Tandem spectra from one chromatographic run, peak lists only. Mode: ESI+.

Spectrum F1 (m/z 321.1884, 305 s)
150.0954	100
108.0844	77
136.0798	77
168.1059	57
178.0914	42
196.1013	24
126.0958	20
151.0983	12
134.0992	10
233.1683	10
137.0841	9
122.1003	8
275.1818	8
179.0911	7
261.1657	6
303.1814	6
148.0792	6
169.1083	5
109.0893	5
105.0739	4
166.0885	4

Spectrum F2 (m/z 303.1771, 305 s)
180.1070	100
121.0930	26
162.1028	14
240.0897	13
198.0850	13
126.0933	13
241.1086	12
138.0940	11
255.1185	11
162.0565	11
256.1065	11
135.1076	11
120.0813	10
181.1081	10
229.1435	10
227.1259	10
301.1249	10
145.1163	9
257.1309	9
207.0592	9
166.0912	9
91.0549	9
123.0127	9
269.1366	9
226.1115	8
228.0989	8
212.1293	8
161.0754	8
225.0457	8
291.1268	8
128.0635	8
152.0807	8
164.0733	8
275.1451	8
54.9502	8
117.0613	8

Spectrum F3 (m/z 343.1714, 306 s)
343.1679	100
148.0853	67
202.0172	49
186.1513	49
188.1714	48
295.1017	48
184.0784	43
118.0786	39
211.0243	37
216.0514	37
318.1532	37
165.0426	37
120.0873	35
200.0022	35
192.0404	35
244.0035	35
148.1079	34
213.0960	34
280.1751	34
238.1274	33
241.1676	33
253.0943	33
108.0825	33
182.1016	33
225.1560	33
170.1566	32
157.0717	32
218.0633	32
215.9053	31
223.1057	31
234.1839	31
263.1100	31
341.2356	31
202.0873	30
232.0987	30
341.0909	30

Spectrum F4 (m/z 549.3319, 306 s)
133.0900	100
144.0819	78
177.1153	74
136.0802	61
129.1069	47
304.1680	43
110.0738	37
126.0928	37
180.1081	34
201.1241	34
265.1783	32
377.1455	30
250.1336	28
210.1195	28
222.1329	28
175.0758	28
120.0850	28
182.0882	27
393.1703	27
341.1218	27
358.6572	26
173.1349	25
243.1234	25
186.0958	24
479.1738	24
279.1645	23
229.1573	23
392.1855	23
270.1841	22
283.1805	22
336.0487	22
370.1524	22
124.0843	22
211.1485	22
155.1060	22
166.0903	21

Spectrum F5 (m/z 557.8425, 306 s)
133.0900	100
102.0711	47
177.1162	37
155.1025	31
146.0983	22
124.0859	22
131.0698	21
144.0823	19
178.0904	18
377.1436	18
109.0336	16
540.1788	15
343.1716	15
156.0917	15
275.1827	14
121.0856	14
136.0815	14
191.1218	14
221.1420	14
303.1782	13
201.1291	13
458.5367	12
354.1298	12
298.0922	11
462.1320	11
188.1060	11
199.1839	10
417.1178	10
249.1608	10
556.1965	10
213.2150	10
253.1629	10
273.0378	10
213.1192	10

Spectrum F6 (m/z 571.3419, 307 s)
177.1148	100
133.0886	85
144.0814	53
221.1422	28
166.0928	23
155.1019	22
188.1076	18
134.0919	17
124.0825	17
265.1684	15
239.1485	14
129.1063	13
343.1713	13
110.0717	13
133.1155	13
222.1469	12
344.1818	12
120.0812	11
131.0762	11
156.0808	10
180.1094	10
237.1504	9
159.0931	9
193.1316	9
525.3040	9
223.1442	9
159.1152	9
243.1282	9
215.1423	8
178.1151	8
210.1192	8
375.2093	8
339.2170	8
275.1786	8
435.2364	8
150.0962	8

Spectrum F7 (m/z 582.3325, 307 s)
582.3312	100
579.3261	7
166.0932	5
133.0882	5
579.8235	4
136.0770	4
144.0795	4
120.0847	4
177.1153	3
221.1390	3
580.3154	3
122.0636	2
393.2191	2
163.0304	2
375.2068	2
188.1072	2
343.1632	2
185.1292	2
288.1321	2
573.3082	2
187.0885	2
275.1522	2
438.2347	2
558.8215	2
198.1291	2
229.1550	2
175.0966	2

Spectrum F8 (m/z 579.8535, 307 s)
133.0892	100
177.1148	76
166.0925	42
188.1045	29
144.0789	27
347.1781	19
120.0853	18
569.2974	16
229.1573	16
235.1107	15
209.0975	14
240.1195	14
344.1700	14
124.0829	14
136.0803	14
157.0915	13
178.1218	13
567.2913	12
164.1108	12
259.1266	11
157.1398	11
244.1542	11
133.1183	11
222.1375	11
265.1686	11
398.0586	11
221.1399	10
578.3364	10
431.1893	10
175.1050	10
189.0466	10

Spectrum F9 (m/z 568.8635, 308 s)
133.0884	100
177.1163	94
124.0838	38
144.0807	38
102.0698	36
567.3124	29
146.0931	23
166.0922	23
221.1390	22
120.0819	19
207.1165	18
287.1496	16
158.0963	16
159.0970	15
110.0719	14
283.1765	14
244.1241	13
134.0939	13
129.1034	12
313.2008	12
205.1044	12
201.1263	12
481.2730	12
229.1622	12
549.3466	11
527.1473	11
343.1612	11
479.2147	11
182.0887	11
126.0910	10
331.1757	10
171.1170	10
188.1046	10
510.3020	10
369.1833	10
153.0668	10

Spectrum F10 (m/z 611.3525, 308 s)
468.2556	100
593.3419	52
344.1773	43
469.2596	37
594.3439	22
343.1700	21
301.1588	13
345.1795	11
470.2619	8
329.1533	7
611.3504	7
595.3474	6
194.0836	6
486.2650	5
180.1046	4
289.1573	3
450.2409	3

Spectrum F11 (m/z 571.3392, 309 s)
133.0877	100
177.1119	53
166.0907	46
144.0782	38
120.0803	31
124.0837	23
221.1374	23
569.3110	21
136.0809	20
210.1129	19
468.2549	17
110.0729	17
129.1190	17
252.1060	16
345.1796	16
209.1419	15
181.0503	15
353.1766	15
122.0660	15
107.0531	15
115.0856	14
164.0746	14
207.1128	14
239.1505	14
261.1301	13
568.3035	13
178.1187	12
334.1583	12
287.1456	12
479.2133	12
331.1733	12
169.1410	12
171.0652	12
374.1711	12
559.8062	12
451.2337	12

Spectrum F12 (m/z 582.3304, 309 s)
582.3278	100
133.0892	34
177.1133	14
221.1394	9
579.3256	8
339.1662	8
129.1032	7
188.1103	7
144.0776	6
120.0836	6
101.0760	6
199.0896	6
579.8226	6
166.0893	5
225.0970	5
155.1059	5
343.1578	5
405.1713	5
580.3707	5
235.1254	5
463.2592	5
227.1056	5
580.3164	5
580.8190	5
102.0705	5
233.0694	5
399.1419	5
110.0718	5
145.0238	4
120.0510	4
339.1969	4
524.2555	4
303.1460	4
421.2482	4
537.2379	4
437.2596	4

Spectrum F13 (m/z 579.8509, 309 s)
133.0885	100
177.1118	65
155.1007	43
102.0708	34
144.0760	34
166.0958	30
124.0820	21
285.1282	19
201.1252	19
120.0843	17
215.1405	16
178.1113	16
210.1112	16
296.1547	15
383.2343	15
507.2763	14
134.0889	14
188.1051	13
281.1179	13
219.1161	13
557.8233	13
316.1507	12
556.2563	12
322.1627	12
180.1018	12
401.2039	12
159.0880	11
213.1083	11
332.1177	11
221.1407	11
328.0548	11
523.7413	11
173.1328	11
446.2125	11

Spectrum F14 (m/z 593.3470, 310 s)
133.0871	100
177.1129	71
144.0779	66
221.1383	26
102.0690	23
187.1476	19
129.1054	19
110.0732	17
265.1667	17
166.0913	16
303.1707	14
188.1030	14
309.1889	13
209.0902	12
481.2673	12
210.1199	12
120.0822	11
178.1174	11
134.0924	11
435.2244	11
131.0745	10
193.0991	10
124.0839	10
186.1253	10
217.1187	10
384.2361	9
216.1354	9
217.0798	9
132.0813	9
287.1476	9
507.2755	9
185.1641	8
145.0820	8
395.2317	8
525.2978	8
136.0798	8

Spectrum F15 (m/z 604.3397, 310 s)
604.3400	100
177.1118	8
166.0916	7
133.0890	7
144.0763	5
120.0817	4
601.3233	4
601.8368	3
229.1546	2
134.0933	2
272.0684	2
602.3354	2
187.1093	2
344.1826	2
110.0737	2
361.1404	2
265.7773	2
188.0997	2
221.1372	2
129.1030	2
323.1441	2
175.0945	2
394.2195	2
265.1660	2
301.1533	2
210.1188	1
233.1643	1
508.2241	1
219.1462	1
267.1693	1
200.1407	1
130.0667	1
293.1469	1
508.2824	1

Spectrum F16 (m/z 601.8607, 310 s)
144.0784	100
177.1130	95
133.0872	78
166.0903	75
120.0822	56
178.1192	33
199.0956	29
221.1383	28
126.0898	28
375.2035	27
124.0789	25
240.1073	22
188.1041	22
210.1158	20
429.6752	20
121.0848	19
171.1551	19
127.0983	18
129.1023	18
134.0899	18
197.1243	18
400.7278	17
229.1525	17
239.1459	17
321.1233	17
218.1006	17
133.1094	15
196.0850	15
232.1210	15

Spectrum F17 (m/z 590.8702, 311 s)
133.0875	100
177.1123	56
144.0778	43
221.1377	17
102.0699	17
110.0731	14
188.1042	14
124.0820	14
468.2536	12
589.3203	12
166.0856	11
117.0913	11
217.1256	10
469.2581	10
375.2019	10
215.1379	10
159.1038	9
422.2477	9
122.0799	9
550.7673	9
175.0987	9
121.0890	8
134.0896	8
229.1528	8
343.1696	8
136.0779	8
326.2084	8
223.0832	8
187.1456	8
287.1531	7
244.1765	7
303.1442	7
210.1152	7
419.2328	7
227.1086	7
331.1783	7

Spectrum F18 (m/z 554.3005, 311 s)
120.0828	100
276.1341	65
165.1027	61
166.0862	31
277.1335	23
186.0924	19
242.1461	19
259.1083	19
214.1520	18
180.1005	17
121.0834	16
187.1055	15
227.1790	14
129.1065	14
467.2748	14
209.0983	13
242.0778	13
159.0923	13
183.1477	13
230.1634	12
279.1711	12
103.0527	11
199.1838	11
521.3480	11
391.2208	10
403.6937	10
461.9576	10
542.2357	10
248.1382	10
138.0963	10
191.0303	10
227.2030	9
140.0702	9
297.1183	9
395.4372	9
521.2526	9

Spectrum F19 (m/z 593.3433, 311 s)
133.0876	100
144.0768	62
177.1120	54
166.0915	32
178.1128	29
134.0903	24
117.0889	19
120.0812	16
187.1442	16
102.0694	16
182.0852	15
131.0752	15
188.1013	15
124.0805	15
287.1395	14
210.1182	13
207.1151	13
113.0594	13
226.1064	12
564.3223	12
435.2220	12
303.1667	12
221.1373	11
479.2509	11
355.0912	10
438.2585	10
259.1069	10
344.1699	10
175.0915	10
143.1214	9
284.2325	9
251.0404	9
129.1002	9
168.1008	9
419.2317	9
468.2434	9

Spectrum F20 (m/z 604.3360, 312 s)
604.3346	100
133.0853	18
144.0792	10
177.1133	9
120.0805	6
124.0787	5
136.0771	5
166.0917	4
601.3286	4
210.1168	4
129.1034	4
459.2088	4
243.1222	4
201.1208	4
221.1387	4
389.0573	4
199.1035	3
200.1040	3
213.0868	3
406.1632	3
187.1080	3
229.1559	3
130.0671	3
602.8312	3
295.0779	3
188.0965	3
339.2267	3
187.1432	3
601.8176	3
251.0775	3
399.1916	3
374.2140	3
420.2233	3
570.1890	3
159.1144	3
369.6852	3

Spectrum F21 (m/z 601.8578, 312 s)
133.0871	100
177.1113	75
120.0797	43
166.0906	40
221.1440	38
129.1016	26
126.0889	23
144.0763	23
188.1015	21
215.1359	21
102.0697	20
210.1127	20
122.0660	18
343.1709	16
178.1145	16
173.0865	16
175.0913	16
199.1832	15
303.1208	15
156.0775	14
453.2000	14
110.0731	14
229.1533	14
132.9815	13
131.0751	13
180.1046	13
179.1109	13
167.1189	13
111.0722	12
98.0266	12
535.2657	12
313.1533	12
386.4778	12
412.6789	12
417.2382	12

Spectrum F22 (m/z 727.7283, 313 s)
187.1433	100
215.1387	28
120.0810	24
230.0768	21
349.1488	16
136.0765	11
188.1457	11
377.1433	10
233.1263	8
490.2272	8
249.1584	8
262.1192	7
143.1184	7
389.2125	6
330.1651	6
129.1016	6
436.7706	6
347.2068	6
462.2314	6
293.1100	6
378.1463	6
173.0535	6
658.3859	5
331.1323	5
265.1178	5
333.1645	5
472.2806	5
231.0795	5
277.1589	5
371.2383	5
183.0797	5
177.0992	4
484.3167	4
216.1414	4
212.1062	4
233.1642	4

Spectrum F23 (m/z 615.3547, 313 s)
133.0854	100
177.1110	63
166.0893	58
469.2553	50
594.3326	35
144.0762	34
124.0808	25
120.0779	17
470.2528	17
221.1393	16
595.3314	15
229.1408	12
265.1594	12
344.1690	12
582.3223	12
613.3435	12
188.0998	12
330.1452	12
419.2228	11
102.0699	11
136.0743	11
507.2712	11
146.0980	11
180.1035	10
345.1672	10
122.0609	9
301.1508	9
117.0913	9
309.1896	9
131.0706	9
468.2530	9
515.1923	9
210.1159	8
217.1379	8
134.0891	8
153.0755	8

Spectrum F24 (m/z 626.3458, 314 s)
626.3454	100
144.0767	11
177.1099	6
133.0866	6
623.3348	6
166.0887	4
467.2408	4
221.1371	4
623.8401	4
466.2309	4
624.3428	3
210.1131	3
591.3152	3
592.3220	2
469.2515	2
344.1707	2
593.3182	2
188.1015	2
482.2714	2
624.0340	2
119.0476	2
377.1604	2
197.1117	2
180.1077	2
199.0910	2
159.0849	2
623.0319	2
120.0788	2
175.0688	2
329.1733	2
181.1041	2

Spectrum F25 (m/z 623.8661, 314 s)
622.0281	100
133.0861	56
177.1116	39
144.0768	35
166.0902	34
221.1363	27
466.2321	24
188.1050	22
136.0773	21
467.2353	18
540.0042	17
477.9877	17
235.1466	12
468.2392	11
343.1638	11
256.1428	10
120.0806	10
491.2477	10
567.2843	10
232.1249	10
551.2923	8
102.0677	8
210.1121	8
558.0129	8
591.3157	7
159.0918	7
119.0470	7
415.9619	7
621.2947	7
475.9873	7

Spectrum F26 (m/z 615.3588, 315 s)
133.0869	100
469.2531	87
594.3403	64
177.1120	61
144.0773	59
345.1759	54
344.1674	49
166.0904	41
468.2512	32
120.0827	31
470.2523	31
168.1044	31
595.3369	30
188.1044	30
210.1176	30
611.3180	28
221.1412	24
331.1777	23
102.0690	21
185.1628	21
303.1636	20
155.0990	19
387.1476	19
134.0872	18
180.0986	18
309.1946	18
613.3445	17
117.0909	17
136.0787	17
330.1598	17
347.1705	17
379.1703	17
288.1482	16
187.1394	15
175.0943	15
289.1549	15

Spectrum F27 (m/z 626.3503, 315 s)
626.3486	100
133.0870	19
177.1125	11
466.2357	11
166.0880	7
180.1035	6
144.0780	6
359.1572	5
215.1448	5
136.0786	5
467.2433	4
175.0960	4
377.1650	4
301.1474	4
592.3221	4
623.3463	4
623.8449	4
120.0838	4
218.1213	4
541.9968	4
157.1019	3
124.0794	3
623.0348	3
624.3550	3
218.0849	3
363.1584	3
164.0769	3
468.2428	3
176.1018	3
129.1057	3
221.1335	3
298.1559	3
217.1269	3
349.2388	3
299.1375	3
587.7084	3

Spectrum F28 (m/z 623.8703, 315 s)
622.0284	100
133.0863	31
466.2333	26
177.1105	14
540.0012	12
144.0777	12
124.0798	11
166.0905	11
468.2464	11
467.2390	10
591.3177	9
136.0777	9
592.3142	9
180.1014	8
373.1703	7
344.1798	6
393.9684	6
343.1698	6
452.2252	6
146.0935	6
311.1394	6
313.1546	6
178.1086	6
415.9796	6
477.9842	6
188.1021	5
622.1203	5
210.1164	5
131.0758	5
159.0854	5
331.1638	5
374.1893	5
210.1506	5
187.0746	5
568.2996	5
181.1091	5

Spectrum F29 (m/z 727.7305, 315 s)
187.1453	100
215.1374	30
120.0821	28
188.1482	25
230.0768	22
377.1489	18
136.0754	17
436.7667	16
484.3308	15
349.1496	15
249.1589	14
233.1644	12
142.1230	12
725.4102	12
216.1431	11
313.1088	11
173.0577	11
318.1792	11
490.2340	11
262.1154	10
143.1214	10
180.1062	10
303.1731	9
137.0800	9
474.2980	9
183.1452	9
658.4124	9
724.4010	9
150.0900	9
189.1041	8
233.1323	8
594.3290	8
271.1202	8
325.1961	8
612.4298	8
364.1446	8

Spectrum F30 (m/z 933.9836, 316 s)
244.1357	100
173.1325	31
201.1283	30
147.0797	13
245.1374	12
429.2451	11
120.0849	7
324.1265	6
227.1075	6
229.1232	5
358.1825	5
314.2140	5
341.1534	4
130.0542	4
202.1313	4
411.2349	4
342.2113	4
298.1457	3
514.3370	3
542.3376	3
269.1895	3
430.2480	3
226.1243	3

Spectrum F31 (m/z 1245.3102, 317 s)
244.1352	100
201.1279	22
173.1331	16
245.1378	13
1245.3063	13
429.2447	13
358.1815	13
147.0803	7
324.1282	7
314.2156	5
227.1082	5
341.1552	4
411.2348	4
542.3295	3
202.1288	3

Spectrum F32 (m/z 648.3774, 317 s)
648.3783	100
133.0894	13
144.0808	9
177.1167	8
645.8736	8
166.0948	7
645.3711	5
188.1103	3
221.1447	3
646.3621	3
210.1191	3
265.1700	3
120.0828	2
201.1258	2
180.1112	2
173.1327	2
223.1206	2
502.2685	2
215.1362	2
217.1415	2
232.1296	2
131.0765	2
377.1846	2
185.1319	2
243.1340	2
303.1444	2
122.0658	2
481.2792	2
343.1763	2

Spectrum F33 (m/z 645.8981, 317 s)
144.0807	100
133.0899	87
177.1162	75
166.0947	65
188.1064	49
221.1438	31
120.0839	30
129.1071	26
180.1064	23
207.1207	22
502.2705	21
377.1800	20
159.0936	18
202.1134	17
305.1557	17
131.0765	15
201.1158	15
209.1180	15
248.1579	15
264.1124	14
503.2761	14
567.3241	14
365.1763	13
219.1480	13
229.1600	13
355.0845	12
347.1847	12
644.3327	12
243.1269	12
183.1522	12
299.1470	12
210.1227	12

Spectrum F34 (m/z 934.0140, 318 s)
244.1430	100
173.1387	30
201.1346	25
147.0847	17
245.1456	11
120.0882	9
227.1155	9
226.1326	7
429.2576	7
324.1352	7
358.1902	6
411.2500	5
341.1654	5
314.2267	5
342.2213	4
229.1333	4
470.2200	4
430.2564	4

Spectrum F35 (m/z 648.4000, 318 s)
648.3972	100
133.0931	16
177.1201	14
166.1003	9
188.1135	9
645.3888	8
129.1100	8
120.0878	7
180.1133	7
646.3905	6
358.1780	6
110.0761	5
146.1002	5
185.1043	5
221.1538	5
646.8906	4
134.0961	4
503.2810	4
329.1891	4
245.0911	4
305.1617	4
300.1605	4
124.0851	4
212.1407	4
187.1556	3
435.2401	3
185.1752	3
629.0329	3
397.1942	3
174.1420	3
244.1824	3
477.2075	3
230.1229	3
523.2411	3
232.1355	3
591.6846	3

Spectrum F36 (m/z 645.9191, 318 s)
133.0945	100
177.1208	86
144.0870	43
166.1003	43
502.2797	43
124.0900	43
155.1102	23
328.1554	22
211.1205	22
487.2867	21
131.0810	21
343.1710	20
102.0778	19
207.1274	19
199.1384	19
129.1083	18
344.1943	18
349.2054	18
115.0863	18
159.0958	18
175.1062	17
572.3399	17
168.1103	17
197.1042	16
229.1712	15
282.1143	15
297.1888	15
363.1751	15
185.1746	15
326.1960	15
134.0952	15
209.1433	14
553.8266	14
240.1549	14
217.1498	14
273.1716	14

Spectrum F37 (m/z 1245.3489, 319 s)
244.1433	100
245.1449	18
173.1374	15
201.1349	13
1245.3401	12
147.0865	12
358.1920	12
429.2557	7
341.1614	6
342.2157	5
411.2506	4
226.1300	4
497.3219	4
314.2231	4
229.1335	4
634.3055	3
542.3498	3
514.3531	3
234.1369	3
593.3636	3
195.0853	3
120.0898	3
611.3717	3

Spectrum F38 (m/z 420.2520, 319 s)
295.1609	100
296.1625	26
294.1579	12
236.1398	6
130.0719	6
343.1850	5
150.1013	5
235.1395	5
126.1031	5
146.0661	4
297.1635	4
147.1275	4
133.0909	4
280.1351	4
168.0896	4
196.1020	3
277.1535	3
102.0775	3
321.1500	3

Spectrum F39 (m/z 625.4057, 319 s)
468.2846	100
593.3778	69
344.1984	44
469.2882	35
594.3817	23
343.1902	21
301.1772	18
345.2032	12
470.2909	10
329.1741	8
595.3841	7
466.2658	6
289.1771	5
133.0955	5
467.2711	5
622.0767	4
625.4062	3
591.3589	3

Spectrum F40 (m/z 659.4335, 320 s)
133.0969	100
177.1251	89
144.0883	54
166.1037	49
221.1520	40
188.1163	18
157.0988	18
499.2952	16
178.1311	16
120.0918	14
199.1410	14
463.2833	13
287.1681	13
657.4182	12
129.1095	12
635.3724	12
134.0986	12
215.1552	12
189.1149	12
515.1295	12
349.2075	11
136.0849	11
168.1208	11
209.1204	11
433.2000	11
393.2401	11
265.1874	11
111.0803	10
210.1296	10
595.3886	10
110.0815	10
175.1078	10
303.1880	10
500.3187	10
259.1335	10
229.1648	10

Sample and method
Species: Homo sapiens
Acquired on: maXis
Study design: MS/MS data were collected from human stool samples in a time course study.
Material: stool
Method: maXis instrument, MS/MS
Project: Human Stool Study from Human Stool
Keywords: Human, Time Course, Stool
